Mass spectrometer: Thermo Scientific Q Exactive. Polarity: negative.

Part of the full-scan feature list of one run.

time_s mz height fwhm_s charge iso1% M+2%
387 217.108 5.6e4 40 - - -
388 103.004 3.3e5 12 - - -
388 157.872 3.0e5 9 - - -
388 175.061 1.2e5 105 - - -
388 138.860 1.2e5 17 - - -
388 125.946 7.6e4 15 - - -
388 159.869 1.2e5 9 - - -
388 123.946 1.1e5 16 - - -
388 176.817 5.7e4 11 - - -
388 268.041 4.8e4 11 - - -
389 226.801 1.2e5 62 - - -
389 178.815 7.3e4 53 - - -
389 152.986 6.8e4 7 - - -
389 104.069 4.7e4 25 - - -
389 139.903 3.2e4 11 - - -
390 124.007 8.2e4 8 - - -
390 189.013 2.5e5 17 - - -
390 181.014 5.6e4 9 - - -
390 228.799 4.0e4 65 - - -
390 246.005 3.6e4 7 - - -
391 245.845 1.2e5 35 - - -
391 201.113 7.8e4 9 - - -
391 137.905 6.4e4 17 - - -
391 286.974 6.2e4 31 - - -
391 183.898 4.4e4 16 - - -
391 188.018 3.0e4 15 - - -
391 158.910 3.0e4 2 - - -
392 236.879 1.0e5 46 - - -
392 154.942 3.7e4 5 - - -
393 247.843 1.0e5 36 - - -
393 238.877 9.7e4 46 - - -
393 249.840 4.3e4 34 - - -
393 202.072 4.2e4 7 - - -
393 174.932 3.5e4 11 - - -
393 179.035 2.8e4 14 - - -
393 227.937 2.5e5 5 - - -
393 231.060 6.4e4 12 - - -
393 100.040 4.8e4 12 - - -
394 248.999 4.8e4 7 - - -
394 104.001 4.7e4 26 - - -
394 139.904 3.3e4 8 - - -
395 166.996 1.0e5 7 - - -
395 144.030 6.7e4 10 - - -
395 105.019 4.3e4 20 - - -
395 248.973 3.9e4 39 - - -
395 154.942 3.4e4 20 - - -
396 140.036 2.0e5 5 - - -
396 145.070 1.5e5 4 - - -
396 96.046 1.1e5 5 - - -
396 184.025 8.5e4 5 - - -
396 128.940 5.2e4 31 - - -
396 229.992 4.2e4 7 - - -
397 270.942 3.6e4 30 - - -
397 134.895 3.3e4 21 - - -
399 83.001 5.4e4 40 - - -
399 86.025 6.0e4 18 - - -
400 187.097 2.0e5 15 1 11 -
401 132.966 1.1e5 9 - - -
401 173.082 9.2e4 46 - - -
401 83.049 4.6e4 20 - - -
402 166.023 3.3e4 18 - - -
403 71.014 3.2e5 8 - - -
403 118.014 1.2e5 7 - - -
403 201.077 9.6e4 59 - - -
403 254.034 3.8e4 6 - - -
403 348.087 8.2e4 7 - - -
404 125.855 9.6e4 17 - - -
405 122.033 1.9e5 181 - - -
405 398.120 9.3e4 12 - - -
405 231.087 8.2e4 106 - - -
405 256.091 4.7e4 21 - - -
405 288.120 4.1e4 10 - - -
405 263.114 3.2e4 19 - - -
405 182.922 2.8e4 7 - - -
406 205.072 1.5e5 45 - - -
406 219.087 7.7e4 29 - - -
406 236.988 4.4e4 9 - - -
406 171.006 3.8e4 14 - - -
406 253.009 3.0e4 18 - - -
406 132.965 1.3e5 8 - - -
406 187.109 5.5e4 11 - - -
406 145.989 5.0e4 12 - - -
406 148.050 3.7e4 12 - - -
406 103.059 2.9e4 11 - - -
407 231.023 6.8e4 13 - - -
407 189.077 5.8e4 61 - - -
407 237.084 5.3e4 11 - - -
408 165.038 7.6e4 103 - - -
408 664.117 2.9e4 7 - - -
409 134.866 2.9e5 20 - - -
409 216.830 9.4e4 57 - - -
409 167.851 8.5e4 70 - - -
409 125.946 8.4e4 20 - - -
409 146.103 3.5e4 10 - - -
410 123.858 1.2e5 8 - - -
410 148.991 4.9e4 7 - - -
410 145.990 3.1e4 9 - - -
410 105.046 3.1e4 150 - - -
411 123.947 1.2e5 8 - - -
412 83.050 2.9e4 24 - - -
412 104.021 1.8e5 115 - - -
412 187.109 7.3e4 7 - - -
412 124.899 3.9e4 74 - - -
412 164.042 3.5e4 83 - - -
412 182.921 3.4e4 4 - - -
412 308.081 2.9e4 21 - - -
413 221.800 3.3e5 59 - - -
413 214.833 3.2e5 33 - - -
413 225.796 2.1e5 22 - - -
413 150.921 1.7e5 54 - - -
413 169.850 1.2e5 66 - - -
413 187.061 1.0e5 67 - - -
413 152.919 6.7e4 53 - - -
413 125.945 9.4e4 29 - - -
414 217.072 5.5e4 18 - - -
414 355.056 3.4e4 7 - - -
415 273.053 1.4e5 7 - - -
415 207.081 9.5e4 7 - - -
415 187.109 6.1e4 3 - - -
416 224.803 2.5e5 66 - - -
416 123.858 1.2e5 8 - - -
416 125.854 9.4e4 4 - - -
416 83.001 5.2e4 33 - - -
416 227.794 4.3e4 53 - - -
416 182.921 3.8e4 6 - - -
418 122.976 3.3e4 17 - - -
418 267.066 3.0e4 9 - - -
419 83.049 5.3e4 58 - - -
420 141.071 3.1e5 4 - - -
420 132.966 3.4e4 4 - - -
420 403.135 3.0e4 19 - - -
421 378.055 3.4e4 13 - - -
421 320.092 2.9e5 9 1 12 -
421 115.077 1.3e5 186 - - -
421 296.052 1.1e5 14 - - -
423 170.046 4.3e4 7 - - -
423 430.390 3.4e4 107 - - -
424 347.103 2.0e5 12 1 14 -
424 144.067 1.2e5 7 - - -
424 394.135 3.3e4 10 - - -
425 404.105 7.4e4 20 - - -
425 182.922 3.5e4 10 - - -
426 140.963 3.3e5 2 - - -
426 123.858 8.1e4 5 - - -
426 83.001 4.4e4 5 - - -
428 125.946 6.6e4 5 - - -
428 74.033 3.4e4 18 - - -
429 122.025 1.1e5 45 - - -
430 193.035 2.5e5 13 - - -
430 166.015 2.4e5 35 - - -
430 341.109 2.4e5 18 1 14 -
430 483.133 5.4e4 17 - - -
430 352.946 3.0e4 21 - - -
430 99.009 1.6e5 8 - - -
430 118.005 2.9e4 102 - - -
431 101.061 9.4e4 170 - - -
431 180.059 7.8e4 17 - - -
431 242.052 5.6e4 17 - - -
431 83.050 3.3e4 10 - - -
431 120.987 3.0e4 109 - - -
431 182.921 2.9e4 11 - - -
432 134.866 2.6e5 27 - - -
432 212.093 1.4e5 8 - - -
432 240.081 6.0e4 16 - - -
432 83.001 5.1e4 21 - - -
433 204.971 9.1e4 38 - - -
434 129.019 3.1e5 51 - - -
434 140.963 2.4e5 2 - - -
434 125.025 3.4e4 23 - - -
434 143.035 4.8e4 157 - - -
435 283.029 3.0e4 30 - - -
436 182.922 4.2e4 5 - - -
436 784.150 3.0e4 8 - - -
437 141.071 3.1e5 5 1 5 -
438 185.155 3.3e4 132 - - -
439 186.104 1.7e5 545 - - -
440 171.848 3.8e4 64 - - -
441 140.963 3.4e5 9 - - -
441 123.858 1.1e5 14 - - -
441 125.854 8.0e4 19 - - -
441 123.989 3.3e4 89 - - -
443 104.007 2.9e4 57 - - -
443 413.124 5.4e4 10 - - -
443 206.058 4.1e4 11 - - -
444 140.963 1.1e5 4 - - -
445 145.989 1.3e5 13 - - -
446 94.030 8.5e4 18 - - -
446 182.009 6.9e4 10 - - -
446 125.946 6.8e4 5 - - -
447 133.064 9.6e4 5 - - -
447 105.961 4.0e4 128 - - -
447 306.250 3.8e4 5 - - -
447 347.171 2.8e4 55 - - -
448 288.120 1.1e5 13 - - -
448 315.081 1.8e5 7 - - -
448 337.063 1.1e5 7 - - -
448 497.093 7.9e4 12 - - -
448 359.045 7.2e4 11 - - -
448 147.043 6.0e4 10 - - -
448 332.034 5.5e4 20 - - -
448 290.023 4.7e4 21 - - -
448 475.111 4.4e4 14 - - -
448 209.041 3.9e4 8 - - -
449 141.071 3.3e5 11 - - -
449 250.031 2.4e5 20 - - -
449 231.023 2.0e5 11 - - -
449 123.947 9.9e4 7 - - -
449 98.056 6.1e4 7 - - -
449 144.030 4.7e4 15 - - -
449 244.014 3.4e4 12 - - -
449 137.061 3.0e4 133 - - -
449 100.040 4.2e4 9 - - -
449 149.056 2.9e4 9 - - -
450 228.049 2.0e5 16 1 9 -
450 123.858 8.8e4 9 - - -
450 125.855 6.6e4 8 - - -
450 261.134 2.8e4 169 - - -
451 87.045 1.2e5 75 - - -
451 83.001 5.0e4 8 - - -
451 181.135 4.4e4 145 - - -
451 519.075 5.3e4 14 - - -
452 133.064 1.8e5 3 - - -
452 140.963 3.4e5 6 - - -
452 132.966 2.1e5 5 - - -
452 189.040 4.8e4 17 - - -
453 97.993 5.2e4 11 - - -
453 173.057 5.0e4 11 - - -
453 664.117 4.5e4 9 - - -
453 250.145 3.0e4 294 - - -
454 132.965 2.8e5 6 - - -
454 243.010 9.0e4 562 - - -
454 245.103 6.5e4 170 - - -
454 330.054 4.7e4 14 - - -
454 335.171 3.0e4 87 - - -
455 272.089 2.5e5 15 1 13 -
455 321.087 1.7e5 20 - - -
455 304.061 1.4e5 14 - - -
455 307.074 8.5e4 14 - - -
455 613.160 6.4e4 10 - - -
455 344.032 4.7e4 15 - - -
455 305.045 4.4e4 11 - - -
455 125.950 4.2e4 24 - - -
455 254.078 3.8e4 6 - - -
455 391.054 3.5e4 12 - - -
455 288.109 3.4e4 8 - - -
455 217.992 2.9e4 17 - - -
455 187.107 2.9e4 42 - - -
455 71.014 2.4e5 20 - - -
455 635.142 8.2e4 10 - - -
455 224.068 4.7e4 15 - - -
455 304.115 4.0e4 10 - - -
455 275.114 3.8e4 37 - - -
455 241.012 3.7e4 9 - - -
455 413.170 3.5e4 20 - - -
456 141.071 3.2e5 16 - - -
456 121.072 3.0e4 56 - - -
457 235.992 2.9e4 11 - - -
457 74.024 1.6e5 6 - - -
457 236.988 1.2e5 11 - - -
457 306.041 8.1e4 12 - - -
457 279.035 7.9e4 9 - - -
457 432.043 7.3e4 20 - - -
457 309.076 6.7e4 11 - - -
457 657.124 5.4e4 12 - - -
457 159.011 5.4e4 11 - - -
457 305.056 3.7e4 15 - - -
458 350.040 1.8e5 21 - - -
458 79.957 1.4e5 32 - - -
458 410.062 1.1e5 20 1 31 -
458 305.907 1.0e5 8 - - -
458 118.014 9.8e4 15 - - -
458 95.952 9.6e4 29 - - -
458 403.556 8.9e4 8 - - -
458 288.066 5.1e4 12 - - -
458 276.030 3.2e4 15 - - -
458 157.123 1.7e5 535 - - -
458 83.001 4.8e4 7 - - -
459 72.993 1.2e5 21 - - -
459 111.947 4.5e4 22 - - -
461 679.106 5.5e4 12 - - -
461 410.563 4.7e4 10 - - -
461 135.040 3.4e4 23 - - -
461 133.064 2.1e5 4 - - -
462 140.999 3.0e4 10 - - -
462 88.040 1.0e5 32 - - -
462 100.004 8.1e4 38 - - -
464 156.998 7.5e4 133 - - -
464 372.022 4.9e4 22 - - -
465 217.108 3.8e4 4 - - -
468 125.946 5.4e4 8 - - -
468 267.066 3.4e4 8 - - -
468 312.172 3.4e4 92 - - -
469 140.963 2.9e5 11 - - -
469 124.984 3.0e4 115 - - -
470 217.108 4.1e4 7 - - -
470 123.858 7.7e4 14 - - -
471 125.855 5.2e4 12 - - -
472 141.070 3.1e5 4 - - -
473 125.854 6.0e4 20 - - -
475 182.044 4.1e4 13 - - -
476 141.070 3.2e5 5 1 4 -
476 112.041 1.1e5 61 - - -
476 123.946 8.1e4 18 - - -
476 142.051 5.0e4 25 - - -
478 157.871 6.9e4 50 - - -
478 83.001 4.4e4 12 - - -
479 140.964 3.1e5 5 - - -
479 132.965 6.5e4 5 - - -
479 217.108 3.6e4 13 - - -
479 83.050 3.3e4 13 - - -
479 141.070 1.6e5 4 - - -
482 394.135 4.1e4 8 - - -
483 157.872 1.3e5 50 - - -
484 159.869 5.7e4 51 - - -
485 141.071 3.1e5 10 - - -
486 178.815 3.5e4 42 - - -
486 176.817 2.9e4 32 - - -
487 101.981 3.3e4 51 - - -
488 141.071 3.2e5 13 - - -
488 140.962 1.8e5 2 - - -
488 162.960 3.9e4 56 - - -
488 310.935 3.1e4 52 - - -
488 345.016 3.0e4 63 - - -
489 143.991 1.6e5 87 - - -
489 182.922 3.4e4 6 - - -
489 227.794 3.1e4 51 - - -
489 204.971 1.3e5 53 - - -
489 270.942 5.5e4 49 - - -
490 140.963 3.4e5 4 1 5 -
490 141.069 1.2e5 4 - - -
490 123.858 8.7e4 6 - - -
490 125.854 6.6e4 10 - - -
490 83.001 5.3e4 15 - - -
490 120.987 3.0e4 51 - - -
490 242.176 9.8e4 122 - - -
491 228.932 3.6e4 37 - - -
491 182.921 3.1e4 17 - - -
493 123.946 8.8e4 12 - - -
493 121.072 3.1e4 23 - - -
493 247.094 2.8e4 10 - - -
493 212.835 1.9e5 58 - - -
493 606.074 1.9e5 8 1 19 -
493 219.562 4.9e4 4 - - -
493 628.056 3.5e4 7 - - -
494 214.833 1.9e5 53 - - -
494 302.534 6.4e4 7 - - -
495 289.129 4.2e4 114 - - -
495 352.946 3.1e4 77 - - -
495 124.899 2.9e4 67 - - -
495 221.800 2.1e5 47 - - -
495 225.796 1.2e5 44 - - -
495 305.023 6.6e4 80 - - -
495 286.974 6.4e4 56 - - -
495 217.108 4.8e4 25 - - -
495 243.027 3.2e4 9 - - -
496 173.956 2.8e5 56 - - -
496 217.836 1.3e5 70 - - -
496 328.984 5.1e4 53 - - -
496 116.973 4.4e4 58 - - -
496 216.830 5.5e4 58 - - -
497 403.556 2.7e5 6 2 24 -
497 206.058 7.6e4 7 - - -
497 413.124 7.5e4 5 - - -
497 140.999 3.5e4 9 - - -
497 84.022 3.4e4 44 - - -
498 304.115 1.3e5 9 1 16 -
498 246.981 1.5e5 85 - - -
498 263.012 4.8e4 79 - - -
499 123.858 8.5e4 8 - - -
499 83.001 5.6e4 13 - - -
499 253.086 3.0e4 13 - - -
500 156.999 6.2e4 4 - - -
500 203.067 3.0e4 12 - - -
501 215.838 2.9e5 71 - - -
501 271.999 7.4e4 53 - - -
501 335.065 3.8e4 11 - - -
501 387.026 3.1e4 48 - - -
501 223.798 2.2e5 42 - - -
501 245.845 6.0e4 45 - - -
502 134.866 2.1e5 61 - - -
502 182.922 4.6e4 16 - - -
503 98.964 3.0e4 7 - - -
504 136.863 2.0e5 47 - - -
504 216.909 3.5e4 5 - - -
504 224.803 2.2e5 52 - - -
504 98.956 2.0e5 6 - - -
504 178.963 9.2e4 7 - - -
504 118.942 5.1e4 7 - - -
504 138.860 3.4e4 50 - - -
505 200.945 1.8e5 7 - - -
505 179.038 1.8e5 76 - - -
505 180.924 1.4e5 36 - - -
505 282.948 7.5e4 8 - - -
505 136.862 6.7e4 49 - - -
505 276.931 3.2e4 7 - - -
505 159.887 3.0e4 46 - - -
505 97.960 2.9e4 7 - - -
505 149.945 3.3e5 58 - - -
505 270.003 1.9e5 55 - - -
505 226.801 1.1e5 48 - - -
